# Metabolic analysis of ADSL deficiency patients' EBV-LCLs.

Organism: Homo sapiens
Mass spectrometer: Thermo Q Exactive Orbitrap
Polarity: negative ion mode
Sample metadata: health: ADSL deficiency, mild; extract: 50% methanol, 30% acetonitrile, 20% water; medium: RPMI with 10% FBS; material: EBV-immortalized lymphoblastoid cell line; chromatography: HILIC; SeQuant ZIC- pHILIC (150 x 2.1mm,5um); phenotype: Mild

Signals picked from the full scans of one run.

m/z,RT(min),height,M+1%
341.980,9.57,1.0e5,-
130.046,9.57,1.0e5,-
215.029,9.57,9.1e4,-
205.072,9.57,6.4e4,-
227.129,9.57,4.5e4,-
160.849,9.57,4.5e4,-
370.136,9.59,1.4e5,-
188.939,9.59,1.4e5,-
181.072,9.59,8.4e4,-
220.767,9.59,5.6e4,-
222.765,9.61,1.2e5,-
231.099,9.61,5.2e4,-
262.006,9.63,9.3e4,-
277.145,9.63,5.8e4,-
149.046,9.65,2.3e5,-
283.102,9.65,1.3e5,-
341.150,9.65,7.8e4,-
463.194,9.65,6.4e4,-
409.184,9.65,5.6e4,-
219.088,9.65,5.1e4,-
477.209,9.65,4.7e4,-
444.199,9.65,4.7e4,-
192.037,9.67,2.6e5,-
275.054,9.67,1.8e5,-
321.002,9.67,1.5e5,-
162.077,9.67,1.3e5,-
221.067,9.67,8.0e4,-
358.136,9.67,5.9e4,-
211.061,9.67,4.9e4,-
139.007,9.67,4.7e4,-
298.047,9.67,4.6e4,-
302.073,9.69,4.7e5,-
239.077,9.69,3.1e5,-
258.009,9.69,2.5e5,-
283.113,9.69,1.4e5,-
298.001,9.69,1.2e5,-
305.096,9.69,7.3e4,-
152.044,9.71,6.0e5,-
76.970,9.71,4.0e5,-
394.147,9.71,1.7e5,-
288.120,9.71,1.7e5,-
140.986,9.71,6.4e4,-
283.078,9.71,6.1e4,-
239.040,9.71,5.8e4,-
307.114,9.71,5.6e4,-
154.051,9.71,5.3e4,-
183.066,9.71,5.0e4,-
96.977,9.73,4.1e5,-
176.044,9.73,1.4e5,-
319.004,9.73,1.3e5,-
214.045,9.73,1.1e5,-
124.040,9.73,1.1e5,-
112.052,9.73,9.8e4,-
233.924,9.73,9.5e4,-
220.083,9.73,6.4e4,-
114.936,9.73,6.3e4,-
207.051,9.73,5.9e4,-
218.067,9.73,5.4e4,-
341.991,9.73,5.2e4,-
108.013,9.75,5.3e5,-
159.066,9.75,2.1e5,-
343.064,9.75,7.7e4,-
83.036,9.75,7.5e4,-
155.947,9.75,6.2e4,-
328.028,9.77,1.4e5,-
242.104,9.77,1.2e5,-
261.064,9.77,8.8e4,-
262.145,9.77,7.9e4,-
286.039,9.77,7.4e4,-
197.022,9.77,6.9e4,-
225.077,9.77,5.7e4,-
219.161,9.77,5.1e4,-
155.059,9.77,4.7e4,-
290.030,9.77,4.5e4,-
256.086,9.77,4.5e4,-
171.006,9.80,3.7e5,-
348.097,9.80,3.2e5,-
206.950,9.80,8.4e4,-
229.083,9.80,7.6e4,-
177.040,9.80,6.6e4,-
198.077,9.80,4.6e4,-
294.904,9.82,1.0e5,-
170.102,9.82,9.7e4,-
256.096,9.82,9.6e4,-
85.013,9.82,5.2e4,-
219.209,9.82,4.8e4,-
268.925,9.82,4.6e4,-
285.537,9.84,3.5e5,-
164.035,9.84,2.4e5,-
594.063,9.84,2.0e5,-
241.012,9.84,1.1e5,-
250.037,9.84,8.5e4,-
310.994,9.84,6.5e4,-
173.118,9.84,5.6e4,-
203.093,9.84,5.6e4,-
252.169,9.84,5.1e4,-
99.082,9.84,5.0e4,-
135.971,9.84,4.7e4,-
80.012,9.86,5.1e5,-
184.968,9.86,3.0e5,-
